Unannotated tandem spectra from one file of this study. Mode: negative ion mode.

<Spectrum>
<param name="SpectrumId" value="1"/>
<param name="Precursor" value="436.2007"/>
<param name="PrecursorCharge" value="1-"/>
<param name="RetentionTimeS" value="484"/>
<mz_array>74.024 78.958 79.956 80.964 96.941 122.000 140.011 152.995 179.038 196.038 239.237 240.242 255.231 338.253 375.227 436.202</mz_array>
<intensity_array>18 100 4 5 61 3 45 12 5 47 39 3 13 8 6 8</intensity_array>
</Spectrum>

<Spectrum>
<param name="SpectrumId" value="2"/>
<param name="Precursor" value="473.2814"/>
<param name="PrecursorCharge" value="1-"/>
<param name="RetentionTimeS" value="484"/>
<mz_array>59.013 69.033 78.958 79.956 80.964 82.960 96.959 106.980 113.023 124.006 205.158 206.162 219.176 267.114 281.246 357.316 429.340 457.247 458.258 473.286</mz_array>
<intensity_array>1 1 3 11 15 1 2 4 1 3 11 1 1 2 1 1 1 5 1 100</intensity_array>
</Spectrum>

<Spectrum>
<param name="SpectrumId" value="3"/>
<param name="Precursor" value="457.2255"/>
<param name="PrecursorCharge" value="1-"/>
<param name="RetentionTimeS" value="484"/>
<mz_array>71.013 78.958 79.956 80.964 83.049 84.938 99.925 100.933 115.920 116.927 117.927 124.006 152.995 154.943 172.953 205.158 283.261</mz_array>
<intensity_array>12 4 8 14 6 3 26 39 100 91 5 5 5 6 31 4 6</intensity_array>
</Spectrum>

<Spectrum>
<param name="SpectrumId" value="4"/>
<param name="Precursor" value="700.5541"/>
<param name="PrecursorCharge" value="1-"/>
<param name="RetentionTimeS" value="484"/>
<mz_array>54.030 59.013 61.987 78.958 79.957 80.964 83.049 96.959 96.968 152.995 217.937 255.232 281.251 283.262 301.011 376.369</mz_array>
<intensity_array>13 28 24 100 21 29 26 29 14 43 19 91 41 27 28 16</intensity_array>
</Spectrum>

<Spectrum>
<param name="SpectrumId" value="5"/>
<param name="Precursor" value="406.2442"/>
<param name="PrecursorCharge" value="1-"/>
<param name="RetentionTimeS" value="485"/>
<mz_array>78.958 79.956 80.964 96.959 106.980 124.006 372.256 406.248</mz_array>
<intensity_array>3 21 34 9 55 100 9 80</intensity_array>
</Spectrum>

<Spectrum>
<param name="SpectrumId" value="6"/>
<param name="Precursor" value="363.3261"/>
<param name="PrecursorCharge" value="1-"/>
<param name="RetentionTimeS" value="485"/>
<mz_array>59.013 78.958 79.956 80.964 82.960 95.933 96.959 255.232 281.246 282.252 299.241 319.228 319.301 363.330</mz_array>
<intensity_array>3 1 13 20 4 5 22 1 17 1 2 1 3 100</intensity_array>
</Spectrum>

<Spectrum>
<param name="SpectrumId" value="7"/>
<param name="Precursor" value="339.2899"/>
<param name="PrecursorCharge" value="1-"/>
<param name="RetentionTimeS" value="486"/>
<mz_array>74.024 170.003 183.012 184.019 197.026 198.033 255.232 339.292</mz_array>
<intensity_array>9 5 100 14 8 5 18 8</intensity_array>
</Spectrum>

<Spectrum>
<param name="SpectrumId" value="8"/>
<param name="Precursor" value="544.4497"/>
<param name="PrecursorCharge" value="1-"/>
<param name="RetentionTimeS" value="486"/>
<mz_array>59.013 61.988 74.024 78.958 79.956 80.964 82.960 83.049 95.951 96.959 98.955 99.903 99.925 124.006 152.995 217.203 267.268 283.058 301.016 339.124 340.125 347.294 391.991</mz_array>
<intensity_array>6 12 3 34 69 100 5 5 10 80 3 3 3 8 31 4 8 6 7 4 3 4 3</intensity_array>
</Spectrum>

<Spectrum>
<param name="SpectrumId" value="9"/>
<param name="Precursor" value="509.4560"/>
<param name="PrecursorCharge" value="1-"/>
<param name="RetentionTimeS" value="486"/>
<mz_array>59.013 78.958 79.956 80.964 83.049 96.959 140.011 152.995 209.192 223.027 226.997 237.221 252.234 255.232 280.262 281.246 282.252 283.262 284.268 286.963 445.442 447.458 448.456 465.472 466.474 491.447 492.454 509.457</mz_array>
<intensity_array>6 100 9 12 4 5 4 21 6 6 12 4 4 4 8 76 11 5 9 3 3 97 16 20 3 50 10 100</intensity_array>
</Spectrum>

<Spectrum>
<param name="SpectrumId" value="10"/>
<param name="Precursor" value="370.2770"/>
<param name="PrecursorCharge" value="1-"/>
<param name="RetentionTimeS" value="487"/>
<mz_array>70.028 72.992 74.024 79.956 83.049 87.007 88.039 89.042 149.009 223.026 257.196 264.270 283.263 284.268 298.255 299.259 301.016 307.297 308.294 309.302 326.249 352.288</mz_array>
<intensity_array>7 49 4 4 8 5 5 12 20 55 4 7 17 3 100 8 3 4 40 4 3 11</intensity_array>
</Spectrum>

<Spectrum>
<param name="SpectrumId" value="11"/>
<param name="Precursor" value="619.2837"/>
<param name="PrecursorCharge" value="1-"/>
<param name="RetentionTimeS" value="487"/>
<mz_array>59.013 61.988 78.958 79.956 80.964 83.049 96.959 96.968 99.925 109.065 127.039 152.995 171.103 223.001 241.011 255.232 259.245 281.246 282.252 283.262 301.016 303.232 304.236 315.044 350.238 619.286</mz_array>
<intensity_array>9 4 66 6 8 42 7 13 3 6 9 100 4 3 50 4 6 28 4 5 4 60 7 13 6 7</intensity_array>
</Spectrum>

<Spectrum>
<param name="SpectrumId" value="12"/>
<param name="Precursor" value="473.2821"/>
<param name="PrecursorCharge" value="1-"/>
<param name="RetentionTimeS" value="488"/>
<mz_array>59.013 61.987 69.033 78.958 79.956 80.964 82.960 96.959 106.980 124.006 205.158 206.162 267.114 281.246 357.316 419.356 457.247 458.257 473.286</mz_array>
<intensity_array>1 1 1 3 13 12 1 2 5 3 11 1 4 1 1 1 4 1 100</intensity_array>
</Spectrum>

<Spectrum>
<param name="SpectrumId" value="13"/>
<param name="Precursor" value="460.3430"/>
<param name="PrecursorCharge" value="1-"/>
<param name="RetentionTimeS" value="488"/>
<mz_array>59.013 78.958 79.956 80.964 95.951 96.959 106.980 120.057 121.065 122.975 124.006 133.065 134.067 149.060 150.063 161.061 162.061 164.046 301.011 304.303 324.272 325.277 385.345 386.354 413.338 416.388 460.346</mz_array>
<intensity_array>3 14 21 30 4 12 6 7 81 5 8 100 5 94 3 89 4 5 3 6 59 7 44 6 11 15 33</intensity_array>
</Spectrum>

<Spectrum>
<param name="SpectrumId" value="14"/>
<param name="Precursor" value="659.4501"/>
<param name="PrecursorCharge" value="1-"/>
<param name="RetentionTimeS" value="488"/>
<mz_array>61.987 78.958 79.956 80.964 96.959 223.026 226.997 228.974 255.232 281.246 282.991 283.267</mz_array>
<intensity_array>6 100 4 4 7 4 8 3 13 5 4 5</intensity_array>
</Spectrum>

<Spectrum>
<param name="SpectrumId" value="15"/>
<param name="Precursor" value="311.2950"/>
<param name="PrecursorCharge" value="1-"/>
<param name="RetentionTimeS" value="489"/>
<mz_array>170.003 183.012 184.018 197.026 198.033 311.297</mz_array>
<intensity_array>1 24 7 1 1 100</intensity_array>
</Spectrum>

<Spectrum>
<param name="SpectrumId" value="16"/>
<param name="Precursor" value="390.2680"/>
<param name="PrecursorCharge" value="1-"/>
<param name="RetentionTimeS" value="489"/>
<mz_array>59.013 79.956 80.964 95.934 96.959 106.980 124.006 282.281 324.290 390.271</mz_array>
<intensity_array>1 15 7 1 1 8 6 1 1 100</intensity_array>
</Spectrum>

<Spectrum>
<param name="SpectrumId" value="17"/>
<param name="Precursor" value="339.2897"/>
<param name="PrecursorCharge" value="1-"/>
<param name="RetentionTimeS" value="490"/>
<mz_array>74.024 170.003 183.012 184.019 197.026 198.034 255.232 283.262</mz_array>
<intensity_array>13 5 100 14 8 5 15 4</intensity_array>
</Spectrum>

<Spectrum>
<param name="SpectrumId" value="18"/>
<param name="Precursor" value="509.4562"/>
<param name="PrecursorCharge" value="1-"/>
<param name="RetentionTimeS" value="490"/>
<mz_array>59.013 78.958 79.956 80.964 83.049 96.959 140.011 152.994 223.029 226.996 255.232 281.246 282.252 283.262 284.268 445.442 447.457 448.463 465.470 466.474 491.445 492.452 509.457</mz_array>
<intensity_array>4 57 7 6 3 4 3 14 4 6 3 56 8 4 7 2 73 13 20 3 58 13 100</intensity_array>
</Spectrum>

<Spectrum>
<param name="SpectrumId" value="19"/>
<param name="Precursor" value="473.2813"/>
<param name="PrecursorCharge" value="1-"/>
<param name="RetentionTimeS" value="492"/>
<mz_array>59.013 69.033 78.958 79.956 80.964 96.959 106.980 113.023 124.006 205.158 205.180 206.162 267.113 281.251 301.005 457.247 458.257 473.286</mz_array>
<intensity_array>2 1 3 16 14 2 6 1 4 10 1 1 3 1 1 4 1 100</intensity_array>
</Spectrum>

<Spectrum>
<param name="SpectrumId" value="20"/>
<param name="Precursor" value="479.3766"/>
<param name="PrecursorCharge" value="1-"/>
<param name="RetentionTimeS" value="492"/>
<mz_array>78.958 140.011 196.038 283.262</mz_array>
<intensity_array>9 5 10 100</intensity_array>
</Spectrum>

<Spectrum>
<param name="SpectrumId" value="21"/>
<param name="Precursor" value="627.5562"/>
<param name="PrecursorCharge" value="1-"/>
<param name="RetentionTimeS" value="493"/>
<mz_array>269.249 270.253</mz_array>
<intensity_array>100 11</intensity_array>
</Spectrum>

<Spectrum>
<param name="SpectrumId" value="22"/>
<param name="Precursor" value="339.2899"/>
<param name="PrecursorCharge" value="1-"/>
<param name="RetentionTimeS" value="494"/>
<mz_array>57.034 69.033 71.049 74.024 170.003 183.012 184.019 197.026 198.034 255.233 267.267 283.262 295.301 321.278 339.292</mz_array>
<intensity_array>5 3 5 7 5 100 13 8 4 4 4 10 20 6 75</intensity_array>
</Spectrum>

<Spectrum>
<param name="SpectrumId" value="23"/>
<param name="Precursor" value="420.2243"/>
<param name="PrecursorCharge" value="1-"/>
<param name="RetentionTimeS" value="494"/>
<mz_array>59.013 61.987 80.964 121.991 133.991 136.052 338.254 393.370 420.224</mz_array>
<intensity_array>8 6 100 4 20 4 12 3 52</intensity_array>
</Spectrum>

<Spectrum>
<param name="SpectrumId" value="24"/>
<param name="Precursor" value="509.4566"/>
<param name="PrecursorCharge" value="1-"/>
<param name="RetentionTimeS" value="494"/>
<mz_array>59.013 78.958 79.956 80.964 83.049 96.959 140.011 152.994 223.029 226.996 255.232 281.246 282.252 283.262 284.268 447.457 448.464 465.469 466.474 491.445 492.453 509.457</mz_array>
<intensity_array>2 39 4 4 2 3 3 9 2 4 2 35 4 2 3 41 7 54 10 56 10 100</intensity_array>
</Spectrum>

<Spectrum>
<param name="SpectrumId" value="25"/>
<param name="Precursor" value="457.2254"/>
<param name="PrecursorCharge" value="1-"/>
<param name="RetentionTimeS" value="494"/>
<mz_array>80.964 83.049 99.925 100.933 115.920 116.919 116.927 172.953</mz_array>
<intensity_array>3 3 3 37 100 4 8 3</intensity_array>
</Spectrum>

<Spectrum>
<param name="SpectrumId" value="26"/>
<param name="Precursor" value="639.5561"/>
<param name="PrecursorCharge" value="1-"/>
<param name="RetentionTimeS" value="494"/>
<mz_array>281.246 282.252</mz_array>
<intensity_array>100 11</intensity_array>
</Spectrum>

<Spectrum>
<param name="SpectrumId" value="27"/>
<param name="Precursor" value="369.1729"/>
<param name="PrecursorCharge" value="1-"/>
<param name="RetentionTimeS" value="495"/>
<mz_array>72.992 78.958 83.049 84.045 84.937 99.925 100.933 115.920 116.927 117.927 283.263 307.303 308.292 325.313 357.170 369.175</mz_array>
<intensity_array>11 6 9 6 4 54 10 25 100 5 6 4 9 8 5 30</intensity_array>
</Spectrum>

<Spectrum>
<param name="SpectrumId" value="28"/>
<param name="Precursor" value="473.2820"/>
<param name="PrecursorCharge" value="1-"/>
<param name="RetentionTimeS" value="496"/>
<mz_array>62.963 69.033 78.958 79.956 80.964 96.959 106.980 113.023 124.006 181.129 205.158 267.114 281.246 285.181 301.016 457.245 458.257 473.286</mz_array>
<intensity_array>1 1 3 15 15 2 7 1 4 1 11 4 1 1 1 5 1 100</intensity_array>
</Spectrum>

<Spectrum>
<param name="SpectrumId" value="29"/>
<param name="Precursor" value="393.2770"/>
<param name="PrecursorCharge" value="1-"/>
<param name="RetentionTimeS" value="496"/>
<mz_array>78.958 80.964 87.007 96.959 219.071 301.016 349.318</mz_array>
<intensity_array>28 96 28 100 24 33 36</intensity_array>
</Spectrum>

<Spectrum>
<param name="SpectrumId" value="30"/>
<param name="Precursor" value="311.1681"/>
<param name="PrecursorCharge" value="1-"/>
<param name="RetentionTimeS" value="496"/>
<mz_array>170.003 183.012 184.019 197.026 198.034 216.009 311.167</mz_array>
<intensity_array>1 19 5 1 1 1 100</intensity_array>
</Spectrum>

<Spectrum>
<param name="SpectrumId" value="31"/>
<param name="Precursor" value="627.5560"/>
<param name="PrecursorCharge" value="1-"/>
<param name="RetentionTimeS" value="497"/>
<mz_array>269.249 270.253</mz_array>
<intensity_array>100 10</intensity_array>
</Spectrum>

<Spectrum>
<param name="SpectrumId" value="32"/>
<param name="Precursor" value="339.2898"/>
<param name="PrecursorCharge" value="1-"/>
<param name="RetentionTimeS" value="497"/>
<mz_array>170.003 183.012 184.019 197.026 198.034 255.232 283.263 295.301 339.292</mz_array>
<intensity_array>6 100 13 7 4 5 4 7 27</intensity_array>
</Spectrum>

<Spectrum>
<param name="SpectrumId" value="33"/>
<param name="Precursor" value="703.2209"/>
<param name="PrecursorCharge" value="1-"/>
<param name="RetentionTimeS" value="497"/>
<mz_array>78.958 95.039 277.155 281.246 301.022 303.090 304.095 435.099 436.094 599.380</mz_array>
<intensity_array>11 4 4 10 5 100 7 98 14 4</intensity_array>
</Spectrum>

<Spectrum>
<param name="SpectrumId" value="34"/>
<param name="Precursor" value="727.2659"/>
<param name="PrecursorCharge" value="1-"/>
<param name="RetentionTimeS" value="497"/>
<mz_array>59.013 78.958 205.158 281.246 459.143 460.144</mz_array>
<intensity_array>100 26 4 7 87 10</intensity_array>
</Spectrum>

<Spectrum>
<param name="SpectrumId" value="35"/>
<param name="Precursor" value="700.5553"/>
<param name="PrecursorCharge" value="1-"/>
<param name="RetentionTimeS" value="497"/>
<mz_array>59.013 61.987 78.958 79.957 96.959 151.073 152.995 180.045 190.036 255.232 280.267 281.245 282.252 283.263 301.033 589.024</mz_array>
<intensity_array>88 46 95 19 20 19 31 20 22 27 21 100 23 96 23 20</intensity_array>
</Spectrum>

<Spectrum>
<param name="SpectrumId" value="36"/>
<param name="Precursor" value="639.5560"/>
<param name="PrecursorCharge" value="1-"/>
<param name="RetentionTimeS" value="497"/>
<mz_array>281.246 282.252</mz_array>
<intensity_array>100 10</intensity_array>
</Spectrum>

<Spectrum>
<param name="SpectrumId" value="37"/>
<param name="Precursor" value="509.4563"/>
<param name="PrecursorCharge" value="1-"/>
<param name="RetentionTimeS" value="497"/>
<mz_array>59.013 78.958 79.956 80.964 96.959 111.007 152.994 223.029 226.997 281.246 282.252 284.267 289.178 294.222 447.458 448.454 465.470 466.475 491.445 492.454 509.457</mz_array>
<intensity_array>2 34 5 4 3 2 8 2 4 32 4 3 4 3 42 6 65 10 53 10 100</intensity_array>
</Spectrum>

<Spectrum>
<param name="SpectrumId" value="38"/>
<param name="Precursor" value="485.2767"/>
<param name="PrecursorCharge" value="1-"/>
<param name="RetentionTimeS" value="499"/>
<mz_array>53.919 78.958 80.964 99.925 100.933 115.920 116.927 117.927 255.232 256.237 469.255 485.282</mz_array>
<intensity_array>3 2 3 3 17 48 63 3 3 4 2 100</intensity_array>
</Spectrum>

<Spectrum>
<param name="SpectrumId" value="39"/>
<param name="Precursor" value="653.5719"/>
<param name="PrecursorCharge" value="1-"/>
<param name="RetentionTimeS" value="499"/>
<mz_array>78.958 269.251 295.264 296.268</mz_array>
<intensity_array>33 5 100 11</intensity_array>
</Spectrum>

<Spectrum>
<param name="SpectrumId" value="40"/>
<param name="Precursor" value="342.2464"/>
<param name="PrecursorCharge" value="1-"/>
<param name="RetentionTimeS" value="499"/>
<mz_array>265.253 283.262 284.268</mz_array>
<intensity_array>3 100 32</intensity_array>
</Spectrum>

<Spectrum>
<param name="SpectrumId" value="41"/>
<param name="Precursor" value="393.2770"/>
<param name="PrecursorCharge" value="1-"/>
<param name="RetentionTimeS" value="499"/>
<mz_array>74.024 80.964 87.007 96.959 111.055 123.055 280.302 292.302 321.327 347.308 349.318 350.323</mz_array>
<intensity_array>3 7 3 5 24 3 10 19 6 3 100 10</intensity_array>
</Spectrum>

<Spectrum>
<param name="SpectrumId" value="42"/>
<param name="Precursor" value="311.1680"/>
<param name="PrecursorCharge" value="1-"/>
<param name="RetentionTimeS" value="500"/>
<mz_array>170.003 183.012 184.019 197.026 198.033 311.167</mz_array>
<intensity_array>1 19 5 1 1 100</intensity_array>
</Spectrum>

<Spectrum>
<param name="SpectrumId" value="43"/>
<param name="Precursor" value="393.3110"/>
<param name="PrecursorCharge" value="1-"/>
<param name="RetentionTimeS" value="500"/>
<mz_array>74.024 80.964 96.959 111.055 280.302 292.301 321.327 349.325 350.323</mz_array>
<intensity_array>3 4 3 24 9 17 6 100 10</intensity_array>
</Spectrum>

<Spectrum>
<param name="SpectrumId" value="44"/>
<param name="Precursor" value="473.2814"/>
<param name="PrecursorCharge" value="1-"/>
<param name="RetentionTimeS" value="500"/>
<mz_array>59.013 61.987 62.963 78.958 79.956 80.964 96.959 106.980 124.006 125.874 126.871 127.870 205.158 206.162 267.114 281.246 301.016 364.358 457.248 458.257 473.286</mz_array>
<intensity_array>1 1 1 4 21 18 2 8 5 1 1 1 10 1 4 2 1 1 4 1 100</intensity_array>
</Spectrum>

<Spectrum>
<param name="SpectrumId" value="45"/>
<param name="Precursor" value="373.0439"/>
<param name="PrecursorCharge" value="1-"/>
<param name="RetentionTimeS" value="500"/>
<mz_array>59.013 72.992 74.989 75.008 79.956 80.964 89.042 91.021 93.000 149.009 150.987 208.977 223.029 224.027 225.005 225.027 239.238 266.964 282.996 357.012 358.011 358.990 359.992</mz_array>
<intensity_array>3 37 18 4 17 6 6 100 11 10 4 7 6 4 28 4 3 4 4 40 7 25 4</intensity_array>
</Spectrum>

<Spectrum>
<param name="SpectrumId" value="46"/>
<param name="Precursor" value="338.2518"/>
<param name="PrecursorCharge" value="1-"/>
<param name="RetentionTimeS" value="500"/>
<mz_array>57.975 58.995 86.006 87.998 94.935 170.003 183.012 184.019 197.026 198.034 251.240 255.232 293.286 294.280 311.238 312.242 338.255</mz_array>
<intensity_array>52 15 13 2 2 4 68 7 5 3 3 2 2 6 26 2 100</intensity_array>
</Spectrum>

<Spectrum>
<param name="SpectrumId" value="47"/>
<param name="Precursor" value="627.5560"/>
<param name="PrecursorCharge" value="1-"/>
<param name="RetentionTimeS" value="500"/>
<mz_array>269.249 270.253</mz_array>
<intensity_array>100 10</intensity_array>
</Spectrum>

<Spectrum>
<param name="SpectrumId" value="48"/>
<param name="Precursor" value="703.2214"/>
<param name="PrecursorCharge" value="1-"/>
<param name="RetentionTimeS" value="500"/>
<mz_array>59.013 61.987 75.972 78.958 79.956 80.964 83.049 96.959 96.967 149.097 152.995 255.232 258.084 259.281 260.866 281.246 283.262 303.092 315.213 418.390 435.098 482.471 491.165 528.400 686.167</mz_array>
<intensity_array>12 13 12 58 19 14 20 46 13 23 39 28 12 15 14 41 40 76 14 16 100 13 14 14 14</intensity_array>
</Spectrum>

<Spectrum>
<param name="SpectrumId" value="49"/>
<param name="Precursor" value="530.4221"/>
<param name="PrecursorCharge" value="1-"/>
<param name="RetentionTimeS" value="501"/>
<mz_array>59.013 61.987 78.958 79.956 80.964 95.951 96.959 140.011 152.995 160.841 203.142 205.120 233.117 255.232 278.283 283.262 296.296 301.005 303.232 322.275 324.290 333.282 334.283 424.398 450.408 468.420 483.348</mz_array>
<intensity_array>70 7 17 34 100 10 20 3 7 5 12 4 6 6 3 4 25 3 10 7 4 33 3 3 3 13 4</intensity_array>
</Spectrum>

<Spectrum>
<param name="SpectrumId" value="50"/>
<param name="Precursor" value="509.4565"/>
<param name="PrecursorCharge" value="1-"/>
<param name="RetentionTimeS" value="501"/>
<mz_array>59.013 78.958 79.956 80.964 83.049 96.959 152.995 223.026 226.996 255.232 281.246 282.251 283.262 284.268 294.221 301.022 447.457 448.465 465.470 466.473 491.445 492.452 509.457</mz_array>
<intensity_array>2 43 6 5 2 2 11 3 3 2 44 6 3 3 2 2 58 10 47 8 61 11 100</intensity_array>
</Spectrum>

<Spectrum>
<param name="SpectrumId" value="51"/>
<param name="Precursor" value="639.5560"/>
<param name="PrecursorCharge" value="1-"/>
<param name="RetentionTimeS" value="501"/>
<mz_array>78.958 281.246 282.251</mz_array>
<intensity_array>5 100 11</intensity_array>
</Spectrum>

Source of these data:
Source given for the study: Rattus norvegicus
MS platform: Thermo Q Exactive HF-X Orbitrap
Method: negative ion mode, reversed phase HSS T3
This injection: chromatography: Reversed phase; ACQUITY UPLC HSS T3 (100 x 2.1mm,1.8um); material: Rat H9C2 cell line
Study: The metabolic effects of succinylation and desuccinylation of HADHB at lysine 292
